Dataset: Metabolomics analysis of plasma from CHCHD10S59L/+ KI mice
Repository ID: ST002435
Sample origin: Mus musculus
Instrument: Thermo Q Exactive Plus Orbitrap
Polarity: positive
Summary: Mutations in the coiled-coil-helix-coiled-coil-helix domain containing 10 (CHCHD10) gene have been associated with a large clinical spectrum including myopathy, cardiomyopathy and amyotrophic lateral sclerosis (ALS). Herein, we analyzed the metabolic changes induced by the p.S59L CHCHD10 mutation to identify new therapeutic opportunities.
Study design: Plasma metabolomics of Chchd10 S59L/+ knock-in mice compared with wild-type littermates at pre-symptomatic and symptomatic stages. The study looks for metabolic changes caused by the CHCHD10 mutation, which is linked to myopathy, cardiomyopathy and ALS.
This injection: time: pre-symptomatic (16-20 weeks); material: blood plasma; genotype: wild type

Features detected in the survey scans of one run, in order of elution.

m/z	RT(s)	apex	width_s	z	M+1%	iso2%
394.333	72	7.3e5	2	-	-	-
436.416	72	7.2e5	2	-	-	-
323.222	72	7.0e5	2	-	-	-
382.405	72	6.5e5	2	-	-	-
321.207	72	6.5e5	2	-	-	-
269.212	72	6.3e5	2	-	-	-
323.202	72	5.8e5	3	-	-	-
285.186	72	5.7e5	2	-	-	-
249.113	72	5.6e5	2	-	-	-
253.180	72	5.4e5	2	-	-	-
309.207	72	2.5e6	5	-	-	-
354.374	72	2.5e6	3	1	26	-
341.212	72	2.4e6	3	-	-	-
165.091	72	2.0e6	6	-	-	-
219.138	72	1.8e6	3	-	-	-
161.096	72	1.7e6	4	-	-	-
143.086	72	1.2e6	3	-	-	-
99.081	72	1.1e6	8	-	-	-
245.175	72	9.3e5	2	-	-	-
289.217	72	8.7e5	3	-	-	-
272.223	72	7.2e5	2	-	-	-
141.070	72	6.8e5	6	-	-	-
187.149	72	6.7e5	3	-	-	-
259.170	72	5.8e5	4	-	-	-
336.254	72	5.0e5	2	-	-	-
181.159	72	2.5e6	3	-	-	-
357.207	72	2.5e6	6	1	25	-
214.181	72	2.1e6	3	-	-	-
83.086	72	2.1e6	1	-	-	-
619.616	72	2.0e6	2	1	41	-
167.107	72	1.5e6	10	-	-	-
191.107	72	1.5e6	3	-	-	-
394.369	72	1.4e6	2	-	-	-
224.165	72	1.3e6	3	-	-	-
454.391	72	1.2e6	2	-	-	-
195.102	72	1.1e6	3	-	-	-
263.201	72	1.1e6	3	-	-	-
520.510	72	1.0e6	4	-	-	-
227.165	72	1.0e6	3	-	-	-
420.385	72	9.8e5	2	-	-	-
339.197	72	9.1e5	7	-	-	-
368.353	72	8.5e5	3	-	-	-
221.118	72	8.4e5	2	-	-	-
207.102	72	7.5e5	10	-	-	-
355.203	72	6.2e5	3	-	-	-
298.311	72	2.1e6	2	-	-	-
408.240	72	1.4e6	6	-	-	-
238.100	72	1.3e6	3	-	-	-
424.380	72	1.2e6	4	-	-	-
72.045	72	1.2e6	1	-	-	-
128.063	72	9.5e5	5	-	-	-
251.165	72	4.6e5	2	-	-	-
380.353	73	1.7e6	3	-	-	-
307.191	73	1.1e6	9	-	-	-
366.228	73	1.1e6	3	-	-	-
199.153	73	9.0e5	2	-	-	-
369.183	73	8.5e5	1	-	-	-
233.154	73	8.5e5	3	-	-	-
223.133	73	7.6e5	3	-	-	-
359.223	73	2.4e6	5	-	-	-
240.233	73	2.0e6	3	-	-	-
336.327	73	2.0e6	4	-	-	-
370.333	73	1.7e6	3	-	-	-
715.585	73	1.4e6	2	-	-	-
249.170	73	1.1e6	3	-	-	-
519.316	73	8.8e5	6	-	-	-
369.248	73	7.5e5	3	-	-	-
97.065	73	2.5e6	2	-	-	-
181.123	73	2.3e6	5	-	-	-
398.243	73	2.2e6	2	-	-	-
468.391	73	1.8e6	2	-	-	-
80.050	73	1.7e6	4	-	-	-
71.086	73	1.5e6	2	-	-	-
132.081	73	1.4e6	4	-	-	-
316.200	73	1.4e6	5	-	-	-
133.065	73	1.2e6	5	-	-	-
180.139	73	1.2e6	4	-	-	-
406.369	73	1.1e6	3	-	-	-
404.353	73	1.1e6	3	-	-	-
246.107	73	1.0e6	3	-	-	-
233.118	73	9.1e5	5	-	-	-
124.121	73	8.1e5	3	-	-	-
270.280	73	2.5e6	3	-	-	-
128.107	73	2.4e6	3	-	-	-
326.306	73	2.3e6	3	-	-	-
100.076	73	2.0e6	5	-	-	-
59.037	73	1.6e6	4	-	-	-
211.145	73	1.6e6	3	-	-	-
366.338	73	1.5e6	3	-	-	-
139.076	73	1.1e6	5	-	-	-
151.076	73	1.1e6	10	-	-	-
164.152	73	1.1e6	3	-	-	-
168.102	73	1.0e6	3	-	-	-
148.120	73	9.3e5	3	-	-	-
433.197	73	9.0e5	1	-	-	-
452.375	73	9.0e5	3	-	-	-
409.333	73	7.8e5	1	-	-	-
71.050	74	2.5e6	3	-	-	-
72.045	74	2.1e6	1	-	-	-
167.143	74	1.6e6	5	-	-	-
417.338	74	1.3e6	5	-	-	-
113.060	74	1.3e6	3	-	-	-
329.150	74	1.2e6	3	-	-	-
221.111	74	1.2e6	7	-	-	-
121.065	74	1.1e6	11	-	-	-
325.322	74	1.1e6	3	-	-	-
154.099	74	1.1e6	1	-	-	-
196.142	74	1.0e6	1	-	-	-
468.370	74	9.3e5	3	-	-	-
69.034	74	8.1e5	4	-	-	-
375.218	74	2.3e6	7	-	-	-
354.338	74	1.8e6	3	-	-	-
95.050	74	1.7e6	3	-	-	-
585.522	74	1.6e6	2	-	-	-
100.113	74	1.6e6	3	-	-	-
83.050	74	1.6e6	3	-	-	-
325.294	74	1.2e6	4	-	-	-
371.263	74	1.2e6	4	-	-	-
361.307	74	1.2e6	2	-	-	-
338.307	74	1.2e6	2	-	-	-
366.301	74	1.1e6	3	-	-	-
144.139	74	1.1e6	3	-	-	-
194.118	74	9.6e5	2	-	-	-
356.317	74	9.4e5	3	-	-	-
85.029	74	8.0e5	6	-	-	-
277.181	74	5.8e5	5	-	-	-
373.202	74	2.1e6	8	-	-	-
110.097	74	1.8e6	2	-	-	-
86.061	74	1.5e6	3	-	-	-
716.452	74	1.5e6	1	-	-	-
432.239	74	1.4e6	2	-	-	-
186.113	74	1.2e6	3	-	-	-
255.160	74	1.1e6	4	-	-	-
106.066	74	1.0e6	2	-	-	-
140.107	74	9.5e5	3	-	-	-
331.130	74	8.8e5	3	-	-	-
313.181	74	8.1e5	4	-	-	-
87.045	74	6.5e5	2	-	-	-
72.045	75	1.6e6	1	-	-	-
246.230	75	1.6e6	5	-	-	-
657.507	75	1.5e6	2	-	-	-
382.224	75	1.4e6	5	-	-	-
307.264	75	1.0e6	2	-	-	-
266.249	75	9.3e5	7	-	-	-
59.036	75	9.2e5	4	-	-	-
342.265	75	9.1e5	5	-	-	-
194.126	75	9.0e5	3	-	-	-
167.071	75	8.6e5	10	-	-	-
312.290	75	7.6e5	2	-	-	-
535.520	75	6.7e5	2	-	-	-
322.275	75	1.9e6	2	-	-	-
285.263	75	1.8e6	3	-	-	-
350.328	75	1.7e6	3	-	-	-
609.522	75	1.7e6	4	-	-	-
410.255	75	1.6e6	2	-	-	-
71.086	75	1.4e6	3	-	-	-
415.322	75	1.4e6	3	-	-	-
511.521	75	1.4e6	2	-	-	-
211.153	75	1.3e6	3	-	-	-
346.260	75	1.2e6	5	-	-	-
394.261	75	1.2e6	6	-	-	-
353.270	75	1.0e6	1	-	-	-
136.121	75	7.9e5	6	-	-	-
350.306	75	7.5e5	5	-	-	-
98.105	75	6.6e5	2	-	-	-
122.105	75	6.0e5	3	-	-	-
139.112	75	2.5e6	10	-	-	-
384.239	75	2.4e6	10	-	-	-
502.331	75	2.4e6	2	-	-	-
333.301	75	2.0e6	3	-	-	-
219.211	75	1.5e6	3	-	-	-
371.187	75	1.3e6	6	-	-	-
414.323	75	1.3e6	3	-	-	-
237.149	75	1.3e6	6	-	-	-
225.197	75	1.1e6	2	-	-	-
65.039	75	1.0e6	3	-	-	-
72.285	75	9.7e5	2	-	-	-
166.131	75	9.5e5	3	-	-	-
487.310	75	9.4e5	2	-	-	-
207.175	75	8.4e5	4	-	-	-
119.069	75	1.9e6	2	-	-	-
424.235	75	1.4e6	7	-	-	-
355.191	75	1.4e6	6	-	-	-
591.511	75	1.2e6	2	-	-	-
376.326	75	1.1e6	3	-	-	-
112.076	75	9.6e5	7	-	-	-
519.336	75	8.0e5	2	-	-	-
253.253	76	2.4e6	3	-	-	-
606.359	76	2.4e6	2	1	51	-
177.164	76	1.5e6	8	-	-	-
467.386	76	1.5e6	4	-	-	-
189.164	76	1.0e6	9	-	-	-
431.317	76	8.8e5	6	-	-	-
338.270	76	7.9e5	5	-	-	-
150.136	76	7.8e5	3	-	-	-
740.598	76	7.7e5	3	-	-	-
219.139	76	6.1e5	6	-	-	-
265.217	76	2.2e6	3	-	-	-
236.084	76	1.9e6	3	-	-	-
181.080	76	1.8e6	2	-	-	-
320.257	76	1.7e6	3	-	-	-
146.060	76	1.5e6	4	-	-	-
247.206	76	1.5e6	4	-	-	-
389.197	76	1.4e6	8	-	-	-
151.148	76	1.4e6	7	-	-	-
249.222	76	9.5e5	5	-	-	-
558.374	76	9.4e5	2	-	-	-
224.202	76	7.3e5	6	-	-	-
195.102	76	6.4e5	5	-	-	-
238.081	76	6.2e5	1	-	-	-
124.087	76	4.5e5	2	-	-	-
69.071	76	2.4e6	2	-	-	-
272.259	76	1.5e6	5	-	-	-
158.154	76	1.3e6	4	-	-	-
408.370	76	1.0e6	3	-	-	-
271.228	76	9.9e5	3	-	-	-
391.343	76	9.1e5	1	-	-	-
574.369	76	8.3e5	2	-	-	-
269.096	76	7.0e5	2	-	-	-
171.117	76	5.3e5	2	-	-	-
79.055	76	2.5e6	1	-	-	-
572.353	76	1.9e6	2	1	40	-
517.320	76	1.5e6	4	-	-	-
125.016	76	1.5e6	4	-	-	-
209.055	76	1.3e6	3	-	-	-
378.162	76	1.1e6	2	-	-	-
165.164	76	1.1e6	7	-	-	-
266.095	77	1.7e6	3	-	-	-
166.087	77	1.6e6	5	-	-	-
264.233	77	1.5e6	3	-	-	-
391.213	77	1.5e6	6	-	-	-
556.358	77	1.2e6	2	-	-	-
102.038	77	9.2e5	2	-	-	-
368.281	77	6.7e5	2	-	-	-
343.333	77	2.2e6	3	-	-	-
256.228	77	1.5e6	2	-	-	-
291.254	77	1.5e6	3	-	-	-
224.084	77	1.4e6	5	-	-	-
235.206	77	1.3e6	3	-	-	-
440.229	77	1.0e6	6	-	-	-
607.506	77	9.6e5	3	-	-	-
209.073	77	8.9e5	3	-	-	-
327.302	77	8.5e5	3	-	-	-
217.196	77	6.6e5	3	-	-	-
337.238	77	6.2e5	2	-	-	-
253.217	77	1.8e6	3	-	-	-
395.357	77	1.3e6	3	-	-	-
203.107	77	8.6e5	5	-	-	-
375.156	77	5.1e5	1	-	-	-
151.116	77	5.1e5	6	-	-	-
400.234	77	2.4e6	6	-	-	-
363.311	77	1.9e6	2	-	-	-
275.180	77	1.4e6	2	-	-	-
210.186	77	1.3e6	7	-	-	-
480.279	77	9.6e5	2	-	-	-
116.053	77	9.0e5	5	-	-	-
61.041	77	8.5e5	7	-	-	-
313.181	77	7.7e5	4	-	-	-
193.086	77	7.6e5	5	-	-	-
181.086	77	7.0e5	5	-	-	-
392.178	77	6.7e5	2	-	-	-
325.202	77	5.7e5	3	-	-	-
350.233	77	5.0e5	5	-	-	-
322.159	78	2.5e6	3	-	-	-
365.197	78	2.5e6	6	-	-	-
320.180	78	2.0e6	2	-	-	-
280.228	78	1.9e6	3	-	-	-
251.103	78	1.9e6	2	-	-	-
483.381	78	1.5e6	3	-	-	-
299.270	78	1.3e6	4	-	-	-
172.170	78	1.1e6	2	-	-	-
201.164	78	1.1e6	4	-	-	-
300.290	78	1.0e6	4	-	-	-
209.191	78	9.8e5	3	-	-	-
258.207	78	9.8e5	2	-	-	-
255.113	78	9.8e5	3	-	-	-
251.201	78	9.2e5	2	-	-	-
498.290	78	8.8e5	2	-	-	-
362.167	78	8.7e5	2	-	-	-
416.229	78	8.4e5	6	-	-	-
297.186	78	7.5e5	3	-	-	-
340.249	78	7.4e5	3	-	-	-
508.328	78	7.3e5	3	-	-	-
308.244	78	6.6e5	2	-	-	-
422.219	78	6.4e5	3	-	-	-
81.034	78	6.1e5	5	-	-	-
157.123	78	5.6e5	1	-	-	-
369.276	78	5.6e5	4	-	-	-
211.070	78	4.6e5	1	-	-	-
251.139	78	2.1e6	2	-	-	-
291.217	78	2.1e6	3	-	-	-
347.186	78	2.0e6	8	-	-	-
338.100	78	1.9e6	3	-	-	-
433.380	78	1.6e6	2	-	-	-
205.159	78	1.4e6	3	-	-	-
268.191	78	1.2e6	2	-	-	-
253.144	78	1.1e6	3	-	-	-
324.135	78	1.1e6	3	-	-	-
387.259	78	1.1e6	3	-	-	-
363.181	78	9.8e5	5	-	-	-
191.143	78	7.6e5	3	-	-	-
403.216	78	6.3e5	2	-	-	-
366.265	78	6.3e5	3	-	-	-
187.076	78	6.1e5	2	-	-	-
356.300	78	5.8e5	3	-	-	-
155.071	78	4.8e5	5	-	-	-
211.170	78	2.4e6	3	-	-	-
285.124	78	1.9e6	3	-	-	-
237.124	78	1.4e6	3	-	-	-
383.208	78	1.1e6	5	-	-	-
313.191	78	8.0e5	2	-	-	-
251.165	78	8.0e5	5	-	-	-
421.380	78	6.8e5	2	-	-	-
322.239	78	6.1e5	3	-	-	-
205.086	78	6.1e5	5	-	-	-
373.307	78	5.5e5	3	-	-	-
170.037	78	5.5e5	2	-	-	-
222.186	78	5.4e5	2	-	-	-
196.170	79	2.0e6	5	-	-	-
391.179	79	1.6e6	5	-	-	-
144.982	79	1.4e6	3	-	-	-
344.244	79	1.4e6	5	-	-	-
238.100	79	1.3e6	3	-	-	-
197.154	79	9.8e5	5	-	-	-
244.228	79	7.4e5	3	-	-	-
252.196	79	6.8e5	4	-	-	-
252.233	79	6.7e5	2	-	-	-
403.176	79	6.5e5	4	-	-	-
347.161	79	5.7e5	3	-	-	-
235.134	79	5.0e5	3	-	-	-
224.092	79	4.9e5	2	-	-	-
348.254	79	4.8e5	2	-	-	-
338.234	79	4.6e5	3	-	-	-
355.296	79	2.4e6	3	-	-	-
223.170	79	2.0e6	3	-	-	-
369.228	79	1.5e6	5	-	-	-
334.236	79	1.2e6	4	-	-	-
274.181	79	1.1e6	2	-	-	-
217.155	79	1.1e6	2	-	-	-
342.229	79	1.0e6	5	-	-	-
238.181	79	9.3e5	3	-	-	-
540.235	79	9.1e5	3	-	-	-
623.501	79	8.7e5	2	-	-	-
336.253	79	7.9e5	4	-	-	-
426.250	79	7.7e5	4	-	-	-
347.223	79	2.2e6	3	-	-	-
452.396	79	2.2e6	3	1	25	-
259.206	79	2.0e6	4	-	-	-
359.328	79	1.4e6	3	-	-	-
239.128	79	1.3e6	3	-	-	-
278.095	79	1.3e6	2	-	-	-
221.118	79	1.3e6	6	-	-	-
334.211	79	1.3e6	5	-	-	-
405.192	79	1.1e6	6	-	-	-
274.217	79	8.6e5	5	-	-	-
456.224	79	7.2e5	5	-	-	-
343.166	79	7.1e5	3	-	-	-
146.981	79	6.1e5	3	-	-	-
231.211	79	5.8e5	3	-	-	-
249.186	79	5.2e5	1	-	-	-
414.286	79	4.9e5	3	-	-	-
185.165	79	1.9e6	2	-	-	-
284.223	79	1.3e6	4	-	-	-
421.354	79	9.8e5	3	-	-	-
329.187	79	8.9e5	3	-	-	-
690.554	79	8.7e5	2	-	-	-
208.170	79	7.9e5	2	-	-	-
282.207	79	7.5e5	4	-	-	-
260.210	79	6.5e5	2	-	-	-
111.045	79	6.5e5	3	-	-	-
101.060	79	6.4e5	4	-	-	-
556.444	79	5.4e5	2	-	-	-
205.123	79	5.3e5	2	-	-	-
241.195	79	5.2e5	1	-	-	-
280.092	79	4.8e5	1	-	-	-
189.128	79	4.4e5	2	-	-	-
306.207	80	2.2e6	3	-	-	-
177.047	80	1.7e6	2	-	-	-
242.176	80	1.2e6	4	-	-	-
180.175	80	1.1e6	2	-	-	-
266.212	80	1.1e6	3	-	-	-
397.311	80	9.1e5	3	-	-	-
353.245	80	8.5e5	3	-	-	-
221.154	80	7.3e5	5	-	-	-
179.044	80	7.0e5	2	-	-	-
241.108	80	7.0e5	2	-	-	-
243.088	80	6.7e5	2	-	-	-
295.203	80	6.2e5	2	-	-	-
213.149	80	5.6e5	3	-	-	-
113.964	80	4.9e5	2	-	-	-
367.213	80	2.5e6	6	1	20	-
201.149	80	1.6e6	2	-	-	-
141.959	80	1.3e6	3	-	-	-
230.176	80	9.5e5	3	-	-	-
224.165	80	8.3e5	3	-	-	-
207.139	80	7.6e5	6	-	-	-
451.392	80	6.5e5	2	-	-	-
139.988	80	6.4e5	3	-	-	-
470.285	80	5.6e5	3	-	-	-
371.291	80	4.6e5	2	-	-	-
